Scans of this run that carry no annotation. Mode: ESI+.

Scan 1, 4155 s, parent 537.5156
95.0842 : 54, 97.0997 : 25, 109.0997 : 33, 111.1144 : 7, 123.1151 : 18, 137.1306 : 7, 146.0284 : 4, 149.0426 : 32, 150.0416 : 7, 197.0773 : 17, 206.9524 : 4, 225.9604 : 4, 239.2303 : 8, 241.8025 : 4, 281.0464 : 25, 281.2904 : 17, 282.0471 : 27, 282.2745 : 100, 284.9533 : 15, 290.7361 : 4, 297.2749 : 9, 299.0569 : 25, 299.3010 : 13, 300.0573 : 30, 344.9691 : 9, 345.9710 : 10, 360.0301 : 4, 415.0248 : 5, 416.0328 : 10, 417.7043 : 4, 437.1225 : 5, 464.6801 : 4, 537.5221 : 27

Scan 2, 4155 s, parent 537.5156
123.0930 : 18, 136.9807 : 7, 137.9208 : 13, 165.1191 : 36, 197.1553 : 13, 233.1626 : 16, 239.1866 : 100, 271.2686 : 25, 281.3277 : 77, 282.2703 : 12, 286.2433 : 28, 291.1454 : 15, 295.1815 : 42, 299.2802 : 33, 315.3159 : 22, 480.5161 : 9, 519.5891 : 54, 520.2733 : 14

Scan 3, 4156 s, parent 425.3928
95.0843 : 9, 97.0999 : 8, 99.1158 : 6, 109.0997 : 21, 111.1152 : 4, 113.1302 : 2, 113.9719 : 2, 123.1150 : 5, 127.1100 : 48, 128.1193 : 2, 133.9197 : 1, 137.1293 : 2, 141.9125 : 2, 145.1202 : 10, 150.0769 : 2, 185.1507 : 14, 191.1759 : 2, 203.1752 : 2, 211.1177 : 1, 282.1267 : 2, 311.2615 : 2, 329.9551 : 4, 413.7769 : 2, 425.3948 : 100

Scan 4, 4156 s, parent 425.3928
91.0815 : 4, 97.1339 : 5, 109.1050 : 17, 123.1000 : 3, 125.1200 : 4, 127.1503 : 35, 137.0113 : 7, 139.1671 : 3, 141.1844 : 26, 151.1815 : 12, 179.1726 : 3, 185.1258 : 27, 201.0425 : 3, 249.1497 : 3, 263.2560 : 21, 275.2462 : 3, 281.2057 : 100, 282.1673 : 2, 384.3155 : 3, 397.3668 : 2, 410.1433 : 2

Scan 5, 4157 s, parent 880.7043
184.0916 : 100, 229.1481 : 9, 231.0781 : 2, 239.1902 : 3, 275.1899 : 2, 291.0425 : 3, 367.2635 : 5, 407.3497 : 3, 435.4275 : 4, 500.4913 : 4, 518.5485 : 2, 549.4930 : 6, 568.5503 : 6, 575.6155 : 5, 587.7128 : 4, 594.7853 : 3, 598.5396 : 4, 599.6223 : 7, 614.8684 : 6, 626.4285 : 7, 659.4818 : 8, 674.8079 : 4, 697.7582 : 3, 739.5287 : 5, 768.5419 : 5, 820.7930 : 13, 821.7775 : 80, 822.5896 : 4, 823.8615 : 5, 824.9741 : 7, 837.0513 : 3, 837.7606 : 11, 863.9844 : 7

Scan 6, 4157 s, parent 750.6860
95.0841 : 3, 121.0996 : 2, 124.9981 : 2, 184.0702 : 100, 185.0738 : 27, 186.0743 : 11, 361.2679 : 5, 364.2566 : 2, 387.2846 : 8, 400.9900 : 3

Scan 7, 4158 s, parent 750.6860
183.9965 : 54, 184.9708 : 17, 185.9837 : 9, 226.2186 : 3, 361.2989 : 6, 364.3445 : 29, 365.3668 : 4, 387.3180 : 15, 390.2227 : 33, 392.4124 : 12, 394.4095 : 4, 424.8746 : 3, 451.4463 : 89, 453.5454 : 47, 465.4299 : 16, 477.4878 : 13, 479.4477 : 10, 494.4636 : 5, 529.5317 : 3, 533.7003 : 4, 561.6440 : 16, 565.6681 : 5, 589.6923 : 64, 594.4025 : 3, 653.6510 : 15, 678.6217 : 3, 690.6786 : 3, 691.7406 : 8, 692.8696 : 13, 707.6262 : 10, 708.5876 : 5, 714.8661 : 8, 720.7384 : 5, 732.4651 : 30, 733.6763 : 100, 734.7554 : 4

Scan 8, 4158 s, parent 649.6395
127.1051 : 3, 141.0943 : 8, 167.0529 : 2, 169.1301 : 15, 183.1532 : 18, 197.1525 : 12, 207.1754 : 2, 211.1823 : 9, 225.2395 : 14, 239.2257 : 21, 249.1881 : 3, 253.2976 : 16, 257.2827 : 2, 263.2071 : 2, 267.2592 : 15, 277.2768 : 2, 281.3287 : 10, 291.0969 : 2, 295.2354 : 4, 313.1546 : 2, 333.3234 : 5, 337.4023 : 17, 339.3307 : 4, 365.3915 : 3, 375.3763 : 36, 393.3380 : 41, 394.0659 : 2, 396.4558 : 3, 451.0302 : 2, 505.3309 : 2, 589.5026 : 3, 590.8693 : 3, 593.5412 : 5, 605.6680 : 3, 631.5440 : 11, 649.6346 : 100

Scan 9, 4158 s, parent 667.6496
95.0839 : 19, 109.0999 : 39, 121.0991 : 20, 123.1150 : 14, 149.1298 : 26, 177.1625 : 14, 182.8766 : 12, 187.1460 : 15, 195.9154 : 13, 259.2429 : 15, 283.2629 : 18, 311.2895 : 100, 312.2937 : 79, 440.8777 : 15, 514.9736 : 13

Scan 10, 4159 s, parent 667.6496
177.1015 : 15, 215.1237 : 22, 217.1540 : 33, 243.2241 : 18, 283.2817 : 36, 311.3559 : 64, 312.2923 : 61, 313.2642 : 15, 327.2470 : 13, 339.2630 : 21, 353.3565 : 14, 379.3849 : 22, 407.4079 : 20, 421.3950 : 24, 449.5494 : 24, 475.5396 : 33, 489.5594 : 31, 491.6980 : 17, 503.4525 : 21, 515.5344 : 23, 517.4959 : 39, 529.5796 : 16, 543.4739 : 38, 557.5023 : 19, 559.5656 : 12, 569.5131 : 18, 571.6849 : 14, 583.5811 : 14, 585.5629 : 30, 609.3209 : 14, 610.4684 : 14, 611.5492 : 47, 624.3919 : 14, 632.4770 : 15, 649.6738 : 100, 650.6440 : 25

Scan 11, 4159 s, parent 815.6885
184.0459 : 22, 207.1135 : 4, 285.2419 : 10, 347.3499 : 5, 437.4413 : 4, 463.3838 : 5, 471.4848 : 7, 503.5544 : 9, 513.4906 : 9, 529.4034 : 7, 531.4528 : 7, 533.5809 : 26, 535.5682 : 9, 547.4116 : 8, 549.4738 : 11, 557.7305 : 10, 559.5129 : 21, 561.5397 : 36, 573.5444 : 37, 575.5079 : 14, 587.5032 : 100, 601.7428 : 10, 615.6297 : 10, 639.7863 : 5, 671.5984 : 5, 685.7419 : 5, 700.7101 : 4, 705.8802 : 5, 729.9574 : 6, 731.7926 : 6, 753.9404 : 6, 759.9623 : 5, 797.7769 : 72, 799.6770 : 83, 800.7949 : 8, 815.6937 : 54

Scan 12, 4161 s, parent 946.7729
293.1730 : 3, 311.2491 : 4, 337.3355 : 3, 339.2842 : 4, 573.4871 : 2, 599.5707 : 10, 601.5760 : 100, 602.4344 : 2, 623.5632 : 3, 625.6682 : 8, 627.6265 : 5, 647.6403 : 23, 649.5966 : 17, 673.8789 : 2, 674.8928 : 2, 845.8152 : 2, 887.8281 : 4, 911.8879 : 6, 928.2400 : 3, 929.7808 : 54

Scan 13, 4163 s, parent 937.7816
509.3578 : 15, 601.4780 : 20, 633.6370 : 100, 639.5389 : 41, 653.5840 : 13, 655.7042 : 30, 681.3801 : 60, 682.7574 : 14, 684.3746 : 18, 709.7518 : 15, 754.7056 : 14, 852.8086 : 39, 864.8591 : 18, 877.5798 : 76, 878.7355 : 49, 879.8373 : 32, 892.0779 : 13, 894.8387 : 18, 907.1544 : 25, 908.2557 : 15, 909.9774 : 20, 919.2430 : 31, 919.8910 : 84

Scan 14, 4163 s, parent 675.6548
93.0686 : 6, 95.0842 : 46, 97.0998 : 100, 99.1156 : 9, 107.0840 : 7, 109.0997 : 40, 111.0785 : 3, 111.1152 : 52, 113.1312 : 7, 121.0993 : 19, 123.1150 : 21, 125.0942 : 4, 125.1309 : 13, 127.1464 : 5, 135.1146 : 15, 137.1306 : 9, 149.1301 : 12, 151.1456 : 8, 162.8332 : 3, 163.1453 : 7, 165.1611 : 4, 177.1607 : 4, 184.0701 : 9, 239.2338 : 3, 247.2385 : 15, 265.2481 : 17, 306.1589 : 2, 323.2907 : 14, 366.6771 : 2, 367.8837 : 2, 400.9879 : 3, 439.4438 : 3, 588.3220 : 2, 592.6292 : 28, 593.6322 : 14, 598.9194 : 3

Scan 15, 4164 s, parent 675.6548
155.1147 : 6, 169.0704 : 10, 183.1853 : 11, 197.1303 : 14, 211.2435 : 11, 225.2309 : 14, 239.2418 : 13, 247.2221 : 14, 253.2890 : 10, 265.2727 : 9, 267.2031 : 16, 281.2670 : 14, 289.2312 : 7, 307.3508 : 10, 309.1830 : 8, 323.3022 : 17, 331.3447 : 8, 337.4076 : 15, 363.4284 : 8, 365.3494 : 14, 373.4112 : 25, 375.3551 : 34, 391.3799 : 40, 393.3823 : 49, 401.4242 : 21, 419.4606 : 55, 563.5915 : 7, 587.5334 : 9, 592.8273 : 21, 593.7635 : 25, 615.4611 : 9, 616.5543 : 7, 617.4246 : 16, 633.7531 : 13, 657.5255 : 100, 658.4886 : 29

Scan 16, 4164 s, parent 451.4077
93.0686 : 7, 95.0842 : 35, 97.0998 : 100, 109.0997 : 30, 111.1151 : 37, 121.0992 : 9, 121.9719 : 3, 123.1149 : 12, 125.0945 : 4, 125.1303 : 5, 127.1093 : 12, 135.1150 : 6, 137.1302 : 4, 149.1302 : 5, 163.1452 : 5, 205.9722 : 3, 238.8060 : 3, 255.9584 : 4, 264.7774 : 6, 266.9834 : 5, 284.9404 : 6, 306.6779 : 3, 342.7496 : 3, 348.8695 : 18, 354.8653 : 3, 366.8787 : 27, 369.8494 : 3, 451.4131 : 20

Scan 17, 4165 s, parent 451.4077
97.0801 : 13, 107.0473 : 7, 111.1508 : 11, 121.0808 : 16, 127.1636 : 2, 135.1518 : 17, 137.0789 : 17, 139.1746 : 4, 141.1747 : 3, 155.1776 : 3, 163.0874 : 16, 163.8561 : 2, 165.1533 : 10, 177.2128 : 16, 185.0763 : 25, 193.2450 : 14, 197.1803 : 6, 205.1665 : 19, 211.0711 : 4, 223.2845 : 11, 233.2067 : 12, 241.2465 : 4, 257.0991 : 2, 265.2564 : 3, 275.2119 : 2, 279.2950 : 7, 301.3025 : 3, 307.3041 : 100, 339.3818 : 3, 367.4310 : 10, 371.8669 : 4, 406.2201 : 4, 433.3633 : 44, 451.4051 : 77

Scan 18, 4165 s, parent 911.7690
95.0845 : 5, 101.0622 : 2, 107.0842 : 2, 109.1001 : 5, 121.0994 : 3, 123.1147 : 4, 124.9981 : 3, 139.0007 : 3, 169.8893 : 2, 184.0705 : 100, 185.0741 : 12, 283.2576 : 12, 284.2626 : 12, 285.2657 : 4, 291.2286 : 3, 311.2894 : 6, 312.2914 : 10, 313.2897 : 3, 330.9545 : 3, 390.0291 : 4, 399.9948 : 3, 536.3521 : 2, 565.4305 : 2, 854.8479 : 2, 911.7800 : 68

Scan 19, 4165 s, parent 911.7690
327.4026 : 29, 339.3036 : 13, 357.2902 : 14, 467.6715 : 26, 477.4757 : 12, 504.4995 : 16, 545.5036 : 22, 549.7251 : 12, 563.5385 : 13, 573.2687 : 27, 574.5789 : 11, 590.2002 : 20, 601.6345 : 20, 613.6166 : 14, 629.5509 : 27, 645.7166 : 11, 648.6208 : 10, 655.8365 : 11, 656.7550 : 29, 657.5093 : 24, 679.1125 : 10, 681.4728 : 15, 714.2373 : 16, 724.8195 : 26, 816.0760 : 11, 851.4860 : 24, 852.7822 : 18, 871.3842 : 28, 876.0114 : 20, 878.9993 : 18, 885.6915 : 18, 888.1050 : 11, 891.8772 : 15, 892.9719 : 74, 893.9893 : 100, 902.6183 : 27

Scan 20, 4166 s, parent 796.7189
95.0841 : 34, 96.0874 : 10, 97.0999 : 14, 98.1029 : 5, 109.0996 : 25, 110.1032 : 11, 111.1151 : 8, 121.0995 : 8, 123.1149 : 16, 135.1146 : 4, 137.1303 : 8, 149.1317 : 8, 183.1699 : 7, 184.0702 : 86, 211.2023 : 13, 212.2052 : 10, 238.2224 : 4, 265.2478 : 7, 266.2519 : 10, 269.2458 : 4, 405.3200 : 4, 495.4320 : 28, 496.4346 : 68, 497.4388 : 54, 521.4469 : 12, 522.4510 : 51, 523.4537 : 50, 524.4653 : 29, 525.4709 : 22, 549.4756 : 14, 550.4819 : 67, 551.4850 : 100, 578.5129 : 21, 579.5181 : 37, 737.5396 : 5, 794.7092 : 4

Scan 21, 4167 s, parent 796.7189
183.9965 : 2, 495.5096 : 25, 496.4783 : 69, 497.4814 : 69, 521.4929 : 11, 522.5083 : 39, 523.5097 : 49, 524.5259 : 29, 525.5516 : 29, 549.5569 : 21, 550.5279 : 69, 551.5421 : 100, 577.5621 : 7, 578.5796 : 29, 579.5466 : 47, 737.6333 : 11, 779.7678 : 37

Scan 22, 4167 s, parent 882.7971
184.0222 : 100, 184.8838 : 11, 305.1812 : 4, 353.2390 : 3, 504.4197 : 6, 535.5209 : 3, 537.5887 : 27, 549.5004 : 7, 561.6172 : 11, 563.5690 : 10, 575.5585 : 6, 577.6333 : 8, 583.7484 : 4, 600.4758 : 8, 601.3623 : 3, 609.6074 : 18, 611.6785 : 7, 615.6356 : 9, 616.6656 : 3, 626.5603 : 3, 627.5165 : 5, 653.4767 : 4, 654.4490 : 3, 699.7886 : 5, 769.5403 : 3, 799.2958 : 4, 809.6387 : 3, 823.5181 : 12, 824.7936 : 5, 826.5232 : 24, 827.4456 : 4, 847.8121 : 13, 864.0109 : 5, 864.9324 : 13, 865.8224 : 29, 873.4530 : 4

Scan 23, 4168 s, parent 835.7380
313.2242 : 38, 331.2957 : 17, 453.4026 : 21, 469.6885 : 23, 491.1172 : 21, 493.6538 : 30, 495.4363 : 15, 497.4460 : 42, 499.4856 : 43, 505.7079 : 54, 507.4159 : 46, 515.4483 : 79, 517.4788 : 31, 523.4257 : 100, 533.6995 : 56, 537.5451 : 39, 541.6715 : 24, 549.3608 : 22, 550.6893 : 16, 551.6091 : 18, 555.4634 : 14, 573.6005 : 28, 575.5055 : 29, 581.7000 : 40, 625.7938 : 14, 653.8848 : 22, 704.1376 : 15, 711.4996 : 20, 740.0093 : 18, 761.8420 : 22, 771.9165 : 28, 776.5182 : 81, 777.7362 : 66, 791.6128 : 22, 817.8368 : 81, 818.9674 : 21

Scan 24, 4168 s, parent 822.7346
93.0686 : 9, 95.0842 : 50, 96.0875 : 16, 97.0998 : 22, 98.1032 : 7, 107.0839 : 7, 109.0997 : 33, 110.1029 : 10, 111.1152 : 11, 112.1184 : 5, 121.0994 : 23, 122.1027 : 9, 123.1151 : 17, 124.1186 : 5, 124.9978 : 6, 135.1147 : 18, 136.1182 : 7, 137.1305 : 9, 146.9792 : 4, 149.1301 : 10, 184.0703 : 100, 211.2021 : 5, 212.2050 : 5, 237.2178 : 8, 238.2215 : 7, 247.2402 : 4, 265.2488 : 9, 266.2514 : 6, 521.4490 : 7, 522.4512 : 24, 523.4550 : 23, 549.4722 : 7, 550.4821 : 15, 551.4863 : 15, 576.4962 : 11, 577.5027 : 11

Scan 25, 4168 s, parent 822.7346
184.0636 : 2, 509.5625 : 4, 510.5528 : 4, 521.5519 : 33, 522.5427 : 94, 523.5082 : 100, 524.4712 : 3, 537.6613 : 3, 538.5858 : 5, 547.5685 : 3, 548.5291 : 10, 549.5300 : 34, 550.5570 : 67, 551.5376 : 74, 575.5443 : 11, 576.5443 : 41, 577.5452 : 63, 578.6125 : 3, 579.6212 : 4, 603.5643 : 5, 604.5916 : 21, 605.5621 : 30, 763.5938 : 4, 787.8606 : 2, 804.8702 : 2, 805.7793 : 65

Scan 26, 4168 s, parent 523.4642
93.0686 : 2, 95.0843 : 93, 96.0876 : 4, 97.0999 : 26, 99.0791 : 2, 109.0997 : 67, 110.1031 : 3, 111.1153 : 16, 121.0994 : 3, 123.1151 : 39, 125.1306 : 4, 135.1146 : 3, 137.1304 : 17, 151.1457 : 6, 165.1611 : 2, 183.1712 : 2, 193.1922 : 5, 211.2022 : 24, 221.2229 : 3, 239.2331 : 15, 523.4633 : 100

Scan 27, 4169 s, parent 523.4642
109.0820 : 9, 111.1290 : 4, 123.0375 : 16, 125.0424 : 3, 137.0508 : 19, 165.0826 : 5, 183.1650 : 5, 193.1356 : 7, 211.1222 : 100, 221.1931 : 8, 238.2210 : 7, 239.1593 : 94, 265.1284 : 4, 266.2148 : 6, 267.2183 : 5

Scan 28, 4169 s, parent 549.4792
93.0686 : 5, 95.0843 : 47, 97.0636 : 1, 97.0999 : 21, 99.0793 : 2, 107.0841 : 6, 109.0997 : 33, 111.0789 : 2, 111.1153 : 13, 113.0946 : 1, 121.0995 : 18, 123.1152 : 18, 125.0944 : 1, 125.1307 : 2, 135.1149 : 18, 137.1305 : 11, 139.1097 : 2, 149.1303 : 9, 151.1459 : 4, 153.1250 : 2, 163.1457 : 4, 165.1614 : 3, 177.1609 : 1, 193.1923 : 2, 211.2023 : 12, 219.2073 : 4, 237.2177 : 7, 239.2333 : 5, 247.2383 : 5, 265.2487 : 13, 549.4796 : 100

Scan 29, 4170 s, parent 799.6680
495.5240 : 8, 515.4867 : 2, 517.5144 : 70, 521.5294 : 6, 523.5175 : 5, 543.4979 : 64, 544.2213 : 3, 545.5400 : 36, 549.5544 : 11, 571.5300 : 100, 572.3496 : 3, 577.5535 : 8, 599.5643 : 60, 627.6136 : 2

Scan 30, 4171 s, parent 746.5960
184.1045 : 91, 184.8287 : 27, 337.0729 : 49, 337.7841 : 10, 366.2314 : 33, 414.1488 : 20, 512.3492 : 18, 519.2810 : 20, 523.2985 : 38, 552.7045 : 64, 558.4996 : 30, 611.8500 : 17, 671.8279 : 58, 686.6637 : 20, 690.7699 : 61, 700.7894 : 35, 709.3304 : 34, 721.7728 : 49, 729.5122 : 100, 736.2614 : 21

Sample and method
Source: Homo sapiens
MS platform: LTQ Orbitrap Velos
Sample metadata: material: cultured lung cells, lipid extract; extract: MPLEx chloroform/methanol, organic phase (lipids); method: lipidomics LC-MS/MS, positive mode, C18 column, LTQ Orbitrap Velos; strain: Calu-3; time: 48 h; treatment: pandemic H1N1 influenza virus (Cal04)
Dataset: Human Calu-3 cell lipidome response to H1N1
